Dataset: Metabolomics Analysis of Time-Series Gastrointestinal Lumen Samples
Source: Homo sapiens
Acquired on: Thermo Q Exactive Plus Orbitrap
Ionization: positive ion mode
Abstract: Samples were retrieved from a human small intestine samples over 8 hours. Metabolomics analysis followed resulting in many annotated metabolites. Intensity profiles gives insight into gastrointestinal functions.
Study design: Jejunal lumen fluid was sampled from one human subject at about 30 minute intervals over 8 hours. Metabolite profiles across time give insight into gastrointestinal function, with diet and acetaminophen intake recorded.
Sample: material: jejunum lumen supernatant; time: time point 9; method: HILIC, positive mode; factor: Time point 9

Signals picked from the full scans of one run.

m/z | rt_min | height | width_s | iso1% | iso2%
119.086 | 4.90 | 1.1e6 | 4 | - | -
115.054 | 4.90 | 8.0e5 | 4 | - | -
128.062 | 4.90 | 7.2e5 | 4 | - | -
108.329 | 4.90 | 6.1e5 | 4 | - | -
79.054 | 4.90 | 6.0e5 | 4 | - | -
117.070 | 4.90 | 5.0e5 | 4 | - | -
143.086 | 4.90 | 4.3e5 | 4 | - | -
472.304 | 4.93 | 2.2e6 | 9 | 32 | -
491.256 | 4.93 | 4.6e5 | 2 | - | -
656.375 | 4.93 | 2.1e5 | 2 | - | -
60.045 | 4.94 | 1.2e6 | 33 | - | -
92.037 | 4.94 | 3.5e5 | 2 | - | -
80.050 | 4.94 | 2.7e5 | 3 | - | -
212.075 | 4.94 | 2.1e5 | 3 | - | -
448.307 | 4.95 | 1.8e6 | 4 | - | -
230.118 | 4.95 | 4.4e5 | 26 | - | -
367.130 | 4.95 | 3.9e5 | 5 | - | -
488.279 | 4.95 | 3.5e5 | 6 | - | -
430.296 | 4.95 | 1.0e6 | 4 | 25 | -
304.180 | 4.95 | 3.1e5 | 6 | - | -
506.331 | 4.95 | 2.7e5 | 2 | - | -
142.078 | 4.96 | 1.8e5 | 6 | - | -
157.102 | 4.97 | 2.4e5 | 5 | - | -
124.076 | 4.98 | 1.5e6 | 2 | - | -
449.310 | 4.98 | 4.6e5 | 6 | - | -
117.070 | 4.98 | 3.8e5 | 4 | - | -
452.970 | 4.98 | 3.5e5 | 5 | - | -
447.696 | 4.98 | 3.2e5 | 4 | - | -
169.102 | 4.98 | 2.7e5 | 3 | - | -
112.829 | 4.98 | 1.3e6 | 5 | - | -
112.832 | 4.98 | 8.0e5 | 5 | - | -
128.062 | 4.98 | 7.2e5 | 4 | - | -
214.074 | 4.98 | 4.1e5 | 6 | - | -
143.086 | 4.98 | 3.8e5 | 4 | - | -
133.102 | 4.98 | 3.7e5 | 5 | - | -
131.086 | 4.99 | 5.7e5 | 4 | - | -
432.148 | 4.99 | 4.7e5 | 4 | 85 | -
141.070 | 4.99 | 3.6e5 | 3 | - | -
81.070 | 4.99 | 3.2e5 | 3 | - | -
432.468 | 4.99 | 2.4e5 | 3 | - | -
60.045 | 5.00 | 1.3e6 | 4 | - | -
129.070 | 5.00 | 4.7e5 | 4 | - | -
119.069 | 5.00 | 3.7e5 | 8 | - | -
194.118 | 5.00 | 3.5e5 | 7 | - | -
124.076 | 5.01 | 1.9e6 | 6 | 8 | -
206.118 | 5.01 | 2.3e5 | 3 | - | -
308.186 | 5.01 | 2.1e6 | 4 | 17 | -
230.141 | 5.02 | 2.0e5 | 3 | - | -
105.045 | 5.02 | 1.9e5 | 10 | - | -
88.112 | 5.04 | 1.4e6 | 9 | - | -
216.102 | 5.04 | 7.2e5 | 4 | 22 | -
463.224 | 5.04 | 4.6e5 | 2 | - | -
226.181 | 5.04 | 4.1e5 | 5 | - | -
233.142 | 5.04 | 3.9e5 | 2 | - | -
465.277 | 5.04 | 2.7e5 | 3 | - | -
180.102 | 5.04 | 2.7e5 | 5 | - | -
212.075 | 5.04 | 2.6e5 | 6 | - | -
371.328 | 5.04 | 2.5e5 | 2 | - | -
152.107 | 5.05 | 8.8e5 | 7 | 9 | -
259.148 | 5.05 | 3.6e5 | 4 | - | -
223.054 | 5.05 | 2.7e5 | 7 | - | -
244.191 | 5.05 | 2.0e5 | 5 | - | -
246.113 | 5.05 | 1.8e5 | 2 | - | -
84.064 | 5.05 | 3.7e5 | 28 | - | -
240.160 | 5.05 | 1.9e5 | 2 | - | -
431.385 | 5.06 | 3.0e5 | 3 | - | -
192.066 | 5.07 | 4.4e5 | 3 | - | -
310.202 | 5.08 | 9.9e5 | 3 | 22 | -
116.144 | 5.08 | 3.3e5 | 30 | - | -
274.275 | 5.08 | 3.1e5 | 6 | - | -
456.333 | 5.08 | 2.6e5 | 3 | - | -
203.140 | 5.08 | 2.6e5 | 4 | - | -
499.387 | 5.08 | 2.0e5 | 2 | - | -
134.082 | 5.08 | 7.1e5 | 4 | - | -
118.123 | 5.09 | 5.7e5 | 3 | - | -
289.048 | 5.09 | 3.5e5 | 4 | - | -
172.120 | 5.10 | 1.1e6 | 4 | - | -
214.035 | 5.10 | 6.1e5 | 4 | - | -
136.049 | 5.10 | 5.7e5 | 4 | - | -
292.066 | 5.10 | 3.9e5 | 4 | - | -
234.160 | 5.10 | 2.2e5 | 2 | - | -
585.364 | 5.10 | 2.1e5 | 3 | - | -
118.082 | 5.11 | 1.9e6 | 3 | 6 | -
175.139 | 5.11 | 9.9e5 | 3 | - | -
214.146 | 5.11 | 7.0e5 | 6 | - | -
231.142 | 5.11 | 5.4e5 | 3 | - | -
151.097 | 5.11 | 5.3e5 | 32 | - | -
116.079 | 5.11 | 4.2e5 | 4 | - | -
228.123 | 5.11 | 3.8e5 | 3 | - | -
294.065 | 5.11 | 2.0e5 | 3 | - | -
204.125 | 5.11 | 2.0e5 | 2 | - | -
588.382 | 5.11 | 1.9e5 | 2 | - | -
210.077 | 5.11 | 1.3e6 | 5 | 9 | -
166.123 | 5.11 | 8.3e5 | 4 | 9 | -
139.067 | 5.11 | 5.0e5 | 4 | - | -
204.103 | 5.11 | 3.5e5 | 4 | - | -
401.208 | 5.11 | 2.5e5 | 3 | - | -
498.344 | 5.11 | 1.8e5 | 2 | - | -
74.097 | 5.12 | 1.6e6 | 6 | - | -
60.045 | 5.12 | 1.3e6 | 7 | 6 | -
